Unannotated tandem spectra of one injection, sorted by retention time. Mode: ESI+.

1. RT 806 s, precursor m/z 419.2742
m/z: 101.0588 Int.: 3 | m/z: 105.0317 Int.: 3 | m/z: 107.9675 Int.: 3 | m/z: 167.0284 Int.: 3 | m/z: 250.8934 Int.: 3 | m/z: 269.9518 Int.: 3 | m/z: 318.1495 Int.: 4 | m/z: 335.8872 Int.: 3 | m/z: 337.1002 Int.: 3 | m/z: 348.8976 Int.: 4
m/z: 354.8541 Int.: 5 | m/z: 356.1833 Int.: 3 | m/z: 365.1363 Int.: 3 | m/z: 370.8424 Int.: 3 | m/z: 380.7216 Int.: 4 | m/z: 391.3445 Int.: 4 | m/z: 416.9437 Int.: 3 | m/z: 419.2727 Int.: 100

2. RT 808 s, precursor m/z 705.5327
m/z: 69.0691 Int.: 26 | m/z: 71.0848 Int.: 21 | m/z: 81.0690 Int.: 23 | m/z: 83.0848 Int.: 21 | m/z: 85.1001 Int.: 25 | m/z: 93.0686 Int.: 11 | m/z: 95.0846 Int.: 43 | m/z: 97.1002 Int.: 16 | m/z: 109.1008 Int.: 20 | m/z: 121.0993 Int.: 12
m/z: 123.1164 Int.: 17 | m/z: 135.1160 Int.: 14 | m/z: 149.1306 Int.: 12 | m/z: 151.1473 Int.: 11 | m/z: 239.2366 Int.: 22 | m/z: 294.2768 Int.: 19 | m/z: 563.5003 Int.: 100 | m/z: 564.5030 Int.: 48

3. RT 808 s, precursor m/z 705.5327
m/z: 67.0534 Int.: 42 | m/z: 69.0686 Int.: 45 | m/z: 71.0848 Int.: 59 | m/z: 79.0526 Int.: 18 | m/z: 81.0684 Int.: 90 | m/z: 83.0848 Int.: 70 | m/z: 85.1001 Int.: 57 | m/z: 89.0592 Int.: 24 | m/z: 93.0700 Int.: 34 | m/z: 95.0848 Int.: 100
m/z: 97.0998 Int.: 56 | m/z: 109.1005 Int.: 62 | m/z: 121.1001 Int.: 39 | m/z: 123.1162 Int.: 22 | m/z: 135.1157 Int.: 35 | m/z: 294.2773 Int.: 48 | m/z: 313.2705 Int.: 22 | m/z: 563.5008 Int.: 18

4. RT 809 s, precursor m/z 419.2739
m/z: 120.0864 Int.: 4 | m/z: 187.0711 Int.: 4 | m/z: 243.9388 Int.: 4 | m/z: 250.1829 Int.: 4 | m/z: 284.1301 Int.: 4 | m/z: 331.2516 Int.: 4 | m/z: 332.8842 Int.: 3 | m/z: 335.8820 Int.: 6 | m/z: 336.2183 Int.: 5 | m/z: 338.2693 Int.: 5
m/z: 352.8904 Int.: 3 | m/z: 370.7881 Int.: 6 | m/z: 375.8667 Int.: 4 | m/z: 391.3982 Int.: 4 | m/z: 399.7911 Int.: 4 | m/z: 400.2932 Int.: 3 | m/z: 417.2113 Int.: 5 | m/z: 419.2747 Int.: 100

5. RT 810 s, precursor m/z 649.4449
m/z: 175.1347 Int.: 2 | m/z: 233.1723 Int.: 3 | m/z: 244.1622 Int.: 3 | m/z: 293.2031 Int.: 2 | m/z: 299.7285 Int.: 3 | m/z: 302.2058 Int.: 4 | m/z: 331.2255 Int.: 6 | m/z: 360.2450 Int.: 4 | m/z: 370.2964 Int.: 3 | m/z: 389.2712 Int.: 5
m/z: 418.3054 Int.: 2 | m/z: 479.7900 Int.: 3 | m/z: 487.1342 Int.: 3 | m/z: 562.5624 Int.: 3 | m/z: 618.9435 Int.: 2 | m/z: 646.4944 Int.: 4 | m/z: 647.5214 Int.: 6 | m/z: 649.4472 Int.: 100

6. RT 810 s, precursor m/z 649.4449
m/z: 73.0266 Int.: 7 | m/z: 80.0532 Int.: 3 | m/z: 80.9461 Int.: 7 | m/z: 81.0688 Int.: 3 | m/z: 83.0844 Int.: 7 | m/z: 87.0428 Int.: 5 | m/z: 89.0556 Int.: 3 | m/z: 95.0853 Int.: 3 | m/z: 97.1008 Int.: 3 | m/z: 99.0802 Int.: 3
m/z: 109.1006 Int.: 3 | m/z: 117.0892 Int.: 8 | m/z: 133.0845 Int.: 5 | m/z: 177.1094 Int.: 3 | m/z: 196.1064 Int.: 3 | m/z: 206.1396 Int.: 3 | m/z: 331.2737 Int.: 3 | m/z: 649.4457 Int.: 100

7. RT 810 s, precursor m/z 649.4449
m/z: 58.0401 Int.: 5 | m/z: 70.0646 Int.: 3 | m/z: 73.0276 Int.: 15 | m/z: 81.0716 Int.: 4 | m/z: 85.0998 Int.: 5 | m/z: 87.0423 Int.: 9 | m/z: 89.0583 Int.: 14 | m/z: 95.0076 Int.: 4 | m/z: 102.0661 Int.: 12 | m/z: 107.9675 Int.: 6
m/z: 115.0738 Int.: 4 | m/z: 120.0846 Int.: 4 | m/z: 124.0783 Int.: 5 | m/z: 128.9508 Int.: 3 | m/z: 160.0550 Int.: 4 | m/z: 240.2307 Int.: 3 | m/z: 311.8428 Int.: 3 | m/z: 649.4450 Int.: 100

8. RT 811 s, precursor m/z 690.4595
m/z: 58.0413 Int.: 3 | m/z: 71.0841 Int.: 3 | m/z: 73.0274 Int.: 3 | m/z: 80.9471 Int.: 4 | m/z: 81.0683 Int.: 3 | m/z: 89.0596 Int.: 11 | m/z: 99.0788 Int.: 4 | m/z: 102.0660 Int.: 8 | m/z: 107.9656 Int.: 5 | m/z: 117.0912 Int.: 3
m/z: 124.0785 Int.: 6 | m/z: 133.0847 Int.: 5 | m/z: 144.0751 Int.: 5 | m/z: 147.0745 Int.: 3 | m/z: 157.1206 Int.: 7 | m/z: 170.8492 Int.: 3 | m/z: 669.9402 Int.: 3 | m/z: 690.4665 Int.: 100

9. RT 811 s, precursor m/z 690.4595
m/z: 70.0648 Int.: 10 | m/z: 71.0845 Int.: 10 | m/z: 72.0430 Int.: 7 | m/z: 73.0278 Int.: 21 | m/z: 80.0530 Int.: 15 | m/z: 80.9466 Int.: 13 | m/z: 81.0688 Int.: 7 | m/z: 83.0844 Int.: 7 | m/z: 87.0434 Int.: 11 | m/z: 89.0607 Int.: 17
m/z: 102.0666 Int.: 16 | m/z: 107.9656 Int.: 11 | m/z: 117.0906 Int.: 8 | m/z: 133.0845 Int.: 9 | m/z: 282.1321 Int.: 8 | m/z: 669.4451 Int.: 8 | m/z: 669.9410 Int.: 12 | m/z: 690.4632 Int.: 100

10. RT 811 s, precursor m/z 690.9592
m/z: 117.0920 Int.: 3 | m/z: 273.1845 Int.: 3 | m/z: 277.1617 Int.: 3 | m/z: 294.8491 Int.: 4 | m/z: 425.6524 Int.: 3 | m/z: 436.2277 Int.: 3 | m/z: 502.1960 Int.: 3 | m/z: 507.9599 Int.: 3 | m/z: 530.5173 Int.: 3 | m/z: 589.2194 Int.: 3
m/z: 589.5629 Int.: 3 | m/z: 687.4969 Int.: 3 | m/z: 687.5539 Int.: 3 | m/z: 687.9868 Int.: 44 | m/z: 688.4897 Int.: 41 | m/z: 688.9917 Int.: 20 | m/z: 689.4047 Int.: 3 | m/z: 690.9673 Int.: 100

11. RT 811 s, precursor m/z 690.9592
m/z: 80.0538 Int.: 6 | m/z: 80.9465 Int.: 4 | m/z: 81.0306 Int.: 5 | m/z: 87.0432 Int.: 5 | m/z: 89.0577 Int.: 8 | m/z: 99.0790 Int.: 10 | m/z: 102.0661 Int.: 6 | m/z: 107.9669 Int.: 4 | m/z: 109.0989 Int.: 7 | m/z: 114.0863 Int.: 3
m/z: 117.0912 Int.: 9 | m/z: 124.0806 Int.: 4 | m/z: 133.0842 Int.: 6 | m/z: 157.1220 Int.: 6 | m/z: 168.1054 Int.: 3 | m/z: 170.0867 Int.: 4 | m/z: 195.0181 Int.: 3 | m/z: 690.9680 Int.: 100

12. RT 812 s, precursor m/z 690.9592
m/z: 67.0530 Int.: 34 | m/z: 70.0714 Int.: 20 | m/z: 73.0277 Int.: 66 | m/z: 80.0523 Int.: 67 | m/z: 81.0679 Int.: 20 | m/z: 87.0425 Int.: 46 | m/z: 89.0587 Int.: 100 | m/z: 95.0846 Int.: 32 | m/z: 107.9659 Int.: 38 | m/z: 109.1004 Int.: 32
m/z: 115.0744 Int.: 39 | m/z: 308.2064 Int.: 24 | m/z: 319.1877 Int.: 21 | m/z: 371.2448 Int.: 20 | m/z: 440.8192 Int.: 24 | m/z: 669.4423 Int.: 26 | m/z: 669.4940 Int.: 23 | m/z: 669.9467 Int.: 26

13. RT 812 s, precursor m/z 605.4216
m/z: 124.0795 Int.: 1 | m/z: 241.1442 Int.: 2 | m/z: 243.1450 Int.: 1 | m/z: 289.8585 Int.: 2 | m/z: 349.7438 Int.: 1 | m/z: 375.2394 Int.: 2 | m/z: 394.9722 Int.: 2 | m/z: 415.2299 Int.: 2 | m/z: 443.1533 Int.: 1 | m/z: 454.2993 Int.: 1
m/z: 465.3131 Int.: 2 | m/z: 471.8021 Int.: 1 | m/z: 472.9286 Int.: 2 | m/z: 474.7200 Int.: 2 | m/z: 603.4017 Int.: 4 | m/z: 603.4648 Int.: 2 | m/z: 603.4941 Int.: 3 | m/z: 605.4211 Int.: 100

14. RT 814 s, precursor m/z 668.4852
m/z: 99.0790 Int.: 20 | m/z: 117.0900 Int.: 21 | m/z: 157.1215 Int.: 100 | m/z: 158.1241 Int.: 18 | m/z: 159.1346 Int.: 10 | m/z: 175.1299 Int.: 17 | m/z: 215.1640 Int.: 78 | m/z: 233.1732 Int.: 27 | m/z: 273.2046 Int.: 42 | m/z: 291.2152 Int.: 18
m/z: 331.2446 Int.: 19 | m/z: 349.2617 Int.: 14 | m/z: 389.2832 Int.: 14 | m/z: 407.2953 Int.: 15 | m/z: 494.4454 Int.: 8 | m/z: 523.3796 Int.: 9 | m/z: 666.4646 Int.: 11 | m/z: 668.4844 Int.: 60

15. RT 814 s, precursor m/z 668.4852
m/z: 59.0479 Int.: 40 | m/z: 73.0279 Int.: 16 | m/z: 81.0690 Int.: 25 | m/z: 87.0438 Int.: 52 | m/z: 89.0584 Int.: 23 | m/z: 99.0796 Int.: 76 | m/z: 102.0712 Int.: 23 | m/z: 115.0727 Int.: 59 | m/z: 117.0885 Int.: 100 | m/z: 168.1050 Int.: 14
m/z: 176.1265 Int.: 18 | m/z: 177.1121 Int.: 34 | m/z: 207.7827 Int.: 13 | m/z: 219.0521 Int.: 16 | m/z: 256.2229 Int.: 14 | m/z: 257.2265 Int.: 15 | m/z: 264.1555 Int.: 13 | m/z: 313.1952 Int.: 17

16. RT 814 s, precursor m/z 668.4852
m/z: 59.0489 Int.: 24 | m/z: 67.0539 Int.: 15 | m/z: 73.0269 Int.: 53 | m/z: 80.0534 Int.: 74 | m/z: 87.0427 Int.: 32 | m/z: 89.0581 Int.: 39 | m/z: 90.9748 Int.: 26 | m/z: 95.0849 Int.: 14 | m/z: 99.0817 Int.: 16 | m/z: 102.0659 Int.: 26
m/z: 117.0896 Int.: 100 | m/z: 133.0867 Int.: 27 | m/z: 144.1013 Int.: 15 | m/z: 164.0041 Int.: 17 | m/z: 168.1044 Int.: 22 | m/z: 209.1080 Int.: 16 | m/z: 270.2400 Int.: 21 | m/z: 384.2206 Int.: 15

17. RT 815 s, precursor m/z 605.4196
m/z: 153.1008 Int.: 1 | m/z: 228.8117 Int.: 1 | m/z: 310.9554 Int.: 2 | m/z: 330.1607 Int.: 2 | m/z: 359.2275 Int.: 1 | m/z: 444.3097 Int.: 2 | m/z: 453.8815 Int.: 1 | m/z: 478.3282 Int.: 2 | m/z: 557.8436 Int.: 1 | m/z: 563.7695 Int.: 1
m/z: 585.3414 Int.: 1 | m/z: 585.7157 Int.: 2 | m/z: 601.8327 Int.: 1 | m/z: 602.4632 Int.: 3 | m/z: 603.4045 Int.: 2 | m/z: 603.4853 Int.: 2 | m/z: 603.8528 Int.: 2 | m/z: 605.4201 Int.: 100

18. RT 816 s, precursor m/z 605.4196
m/z: 58.0411 Int.: 2 | m/z: 74.0675 Int.: 1 | m/z: 85.9962 Int.: 1 | m/z: 87.0429 Int.: 2 | m/z: 90.9853 Int.: 2 | m/z: 123.9517 Int.: 1 | m/z: 128.9514 Int.: 2 | m/z: 133.0857 Int.: 2 | m/z: 155.1516 Int.: 1 | m/z: 177.1257 Int.: 1
m/z: 267.1040 Int.: 1 | m/z: 301.1396 Int.: 1 | m/z: 329.2375 Int.: 1 | m/z: 437.2235 Int.: 2 | m/z: 447.3132 Int.: 1 | m/z: 465.7808 Int.: 2 | m/z: 603.4009 Int.: 1 | m/z: 605.4191 Int.: 100

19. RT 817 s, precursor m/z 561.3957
m/z: 89.0588 Int.: 4 | m/z: 95.0791 Int.: 4 | m/z: 104.1165 Int.: 4 | m/z: 113.1072 Int.: 4 | m/z: 155.0683 Int.: 5 | m/z: 232.1240 Int.: 5 | m/z: 241.9356 Int.: 4 | m/z: 244.8187 Int.: 4 | m/z: 264.0315 Int.: 4 | m/z: 269.8606 Int.: 4
m/z: 291.1607 Int.: 4 | m/z: 324.2577 Int.: 3 | m/z: 393.2039 Int.: 13 | m/z: 428.3386 Int.: 3 | m/z: 517.3627 Int.: 4 | m/z: 558.3635 Int.: 5 | m/z: 558.4460 Int.: 4 | m/z: 561.3929 Int.: 100

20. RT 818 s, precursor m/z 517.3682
m/z: 71.0858 Int.: 31 | m/z: 79.0646 Int.: 17 | m/z: 107.9685 Int.: 33 | m/z: 123.1067 Int.: 16 | m/z: 136.9285 Int.: 26 | m/z: 152.9953 Int.: 21 | m/z: 179.9722 Int.: 19 | m/z: 181.0880 Int.: 17 | m/z: 189.1589 Int.: 20 | m/z: 211.1812 Int.: 22
m/z: 221.0093 Int.: 21 | m/z: 241.9309 Int.: 19 | m/z: 261.1851 Int.: 18 | m/z: 318.8300 Int.: 17 | m/z: 320.8391 Int.: 19 | m/z: 349.1773 Int.: 50 | m/z: 359.2386 Int.: 17 | m/z: 517.3700 Int.: 100

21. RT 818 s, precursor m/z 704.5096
m/z: 262.2043 Int.: 1 | m/z: 320.9233 Int.: 1 | m/z: 386.9423 Int.: 1 | m/z: 487.2855 Int.: 1 | m/z: 525.8622 Int.: 1 | m/z: 557.0975 Int.: 1 | m/z: 563.4990 Int.: 12 | m/z: 564.5105 Int.: 2 | m/z: 565.5045 Int.: 1 | m/z: 627.0208 Int.: 1
m/z: 647.7579 Int.: 1 | m/z: 702.4775 Int.: 1 | m/z: 704.5183 Int.: 100

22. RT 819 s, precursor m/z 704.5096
m/z: 67.0531 Int.: 16 | m/z: 69.0690 Int.: 20 | m/z: 71.0842 Int.: 21 | m/z: 81.0694 Int.: 17 | m/z: 83.0846 Int.: 28 | m/z: 85.1003 Int.: 15 | m/z: 95.0852 Int.: 35 | m/z: 97.1001 Int.: 12 | m/z: 109.1001 Int.: 27 | m/z: 121.0999 Int.: 18
m/z: 135.1160 Int.: 11 | m/z: 149.1311 Int.: 10 | m/z: 239.2354 Int.: 27 | m/z: 294.2783 Int.: 15 | m/z: 313.2725 Int.: 11 | m/z: 325.2739 Int.: 10 | m/z: 563.5007 Int.: 100 | m/z: 564.5040 Int.: 48

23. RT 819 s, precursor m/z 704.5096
m/z: 67.0534 Int.: 41 | m/z: 69.0691 Int.: 76 | m/z: 71.0847 Int.: 71 | m/z: 81.0690 Int.: 90 | m/z: 83.0845 Int.: 81 | m/z: 85.0998 Int.: 42 | m/z: 93.0686 Int.: 26 | m/z: 95.0845 Int.: 100 | m/z: 97.1002 Int.: 61 | m/z: 107.0846 Int.: 34
m/z: 109.1008 Int.: 56 | m/z: 111.1157 Int.: 22 | m/z: 121.0998 Int.: 34 | m/z: 123.1149 Int.: 17 | m/z: 135.1156 Int.: 46 | m/z: 282.2778 Int.: 18 | m/z: 294.2776 Int.: 40 | m/z: 313.2726 Int.: 31

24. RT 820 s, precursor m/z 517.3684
m/z: 80.9464 Int.: 8 | m/z: 101.9470 Int.: 5 | m/z: 107.9679 Int.: 12 | m/z: 117.0545 Int.: 5 | m/z: 140.0673 Int.: 7 | m/z: 154.0091 Int.: 6 | m/z: 201.0624 Int.: 6 | m/z: 219.8722 Int.: 9 | m/z: 230.8303 Int.: 6 | m/z: 256.8297 Int.: 8
m/z: 265.0588 Int.: 8 | m/z: 279.0429 Int.: 6 | m/z: 313.2006 Int.: 5 | m/z: 320.1927 Int.: 5 | m/z: 337.2001 Int.: 5 | m/z: 349.1774 Int.: 6 | m/z: 350.2274 Int.: 5 | m/z: 517.3672 Int.: 100

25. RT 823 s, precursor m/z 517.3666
m/z: 71.9805 Int.: 19 | m/z: 77.0411 Int.: 19 | m/z: 78.0465 Int.: 18 | m/z: 87.0409 Int.: 30 | m/z: 90.9820 Int.: 23 | m/z: 100.0845 Int.: 18 | m/z: 109.0977 Int.: 23 | m/z: 120.0884 Int.: 23 | m/z: 126.0776 Int.: 18 | m/z: 136.9296 Int.: 27
m/z: 160.0393 Int.: 19 | m/z: 193.0901 Int.: 19 | m/z: 193.8820 Int.: 22 | m/z: 212.9606 Int.: 27 | m/z: 269.1906 Int.: 18 | m/z: 305.1359 Int.: 24 | m/z: 323.2080 Int.: 24 | m/z: 517.3649 Int.: 100

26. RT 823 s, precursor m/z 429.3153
m/z: 67.0534 Int.: 7 | m/z: 73.0265 Int.: 4 | m/z: 83.0841 Int.: 4 | m/z: 85.9972 Int.: 4 | m/z: 111.0410 Int.: 4 | m/z: 121.0623 Int.: 5 | m/z: 121.9724 Int.: 5 | m/z: 153.0091 Int.: 6 | m/z: 175.9277 Int.: 4 | m/z: 179.0063 Int.: 4
m/z: 180.0762 Int.: 4 | m/z: 183.0019 Int.: 5 | m/z: 193.1212 Int.: 4 | m/z: 196.1334 Int.: 4 | m/z: 219.8752 Int.: 4 | m/z: 261.1316 Int.: 11 | m/z: 277.1993 Int.: 4 | m/z: 429.3144 Int.: 100

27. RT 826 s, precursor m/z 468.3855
m/z: 277.9195 Int.: 2 | m/z: 283.1740 Int.: 24 | m/z: 283.2009 Int.: 2 | m/z: 284.1781 Int.: 3 | m/z: 308.0482 Int.: 2 | m/z: 322.9603 Int.: 2 | m/z: 352.2543 Int.: 2 | m/z: 371.1127 Int.: 2 | m/z: 387.8436 Int.: 2 | m/z: 419.7917 Int.: 2
m/z: 442.1833 Int.: 2 | m/z: 450.0976 Int.: 2 | m/z: 451.3588 Int.: 12 | m/z: 452.3582 Int.: 6 | m/z: 465.1584 Int.: 2 | m/z: 466.1637 Int.: 2 | m/z: 466.2976 Int.: 2 | m/z: 468.3846 Int.: 100

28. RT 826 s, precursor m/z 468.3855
m/z: 71.0808 Int.: 11 | m/z: 80.9460 Int.: 17 | m/z: 85.0998 Int.: 15 | m/z: 89.0592 Int.: 100 | m/z: 95.0874 Int.: 17 | m/z: 107.0586 Int.: 9 | m/z: 107.9658 Int.: 10 | m/z: 121.0621 Int.: 10 | m/z: 133.0865 Int.: 33 | m/z: 140.1052 Int.: 10
m/z: 149.0440 Int.: 10 | m/z: 176.0558 Int.: 11 | m/z: 177.1161 Int.: 14 | m/z: 193.0849 Int.: 9 | m/z: 205.9199 Int.: 12 | m/z: 211.0972 Int.: 10 | m/z: 252.8879 Int.: 10 | m/z: 258.0830 Int.: 13

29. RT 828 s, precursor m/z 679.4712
m/z: 99.0796 Int.: 5 | m/z: 117.0897 Int.: 4 | m/z: 157.1215 Int.: 22 | m/z: 206.1378 Int.: 5 | m/z: 215.1614 Int.: 14 | m/z: 264.1777 Int.: 7 | m/z: 293.1994 Int.: 8 | m/z: 293.6996 Int.: 5 | m/z: 322.2204 Int.: 8 | m/z: 331.2425 Int.: 4
m/z: 348.7622 Int.: 4 | m/z: 351.2420 Int.: 7 | m/z: 409.2812 Int.: 4 | m/z: 668.4841 Int.: 6 | m/z: 668.9888 Int.: 5 | m/z: 676.9989 Int.: 20 | m/z: 677.4982 Int.: 18 | m/z: 679.4759 Int.: 100

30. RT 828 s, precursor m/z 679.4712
m/z: 59.0482 Int.: 23 | m/z: 81.0298 Int.: 78 | m/z: 89.0588 Int.: 21 | m/z: 99.0796 Int.: 100 | m/z: 100.0825 Int.: 14 | m/z: 101.0953 Int.: 12 | m/z: 102.0667 Int.: 13 | m/z: 115.0747 Int.: 24 | m/z: 116.0764 Int.: 12 | m/z: 117.0887 Int.: 44
m/z: 124.0792 Int.: 18 | m/z: 157.1209 Int.: 68 | m/z: 158.1265 Int.: 12 | m/z: 353.2268 Int.: 16 | m/z: 371.2401 Int.: 22 | m/z: 429.2805 Int.: 22 | m/z: 469.3041 Int.: 12 | m/z: 487.3207 Int.: 12

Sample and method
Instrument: impact
Sample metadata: method: RP UPLC C18, Bruker impact II qTOF; run type: blank
Project: qTOF data for P. camemberti grown with E. coli or P. psychrophila
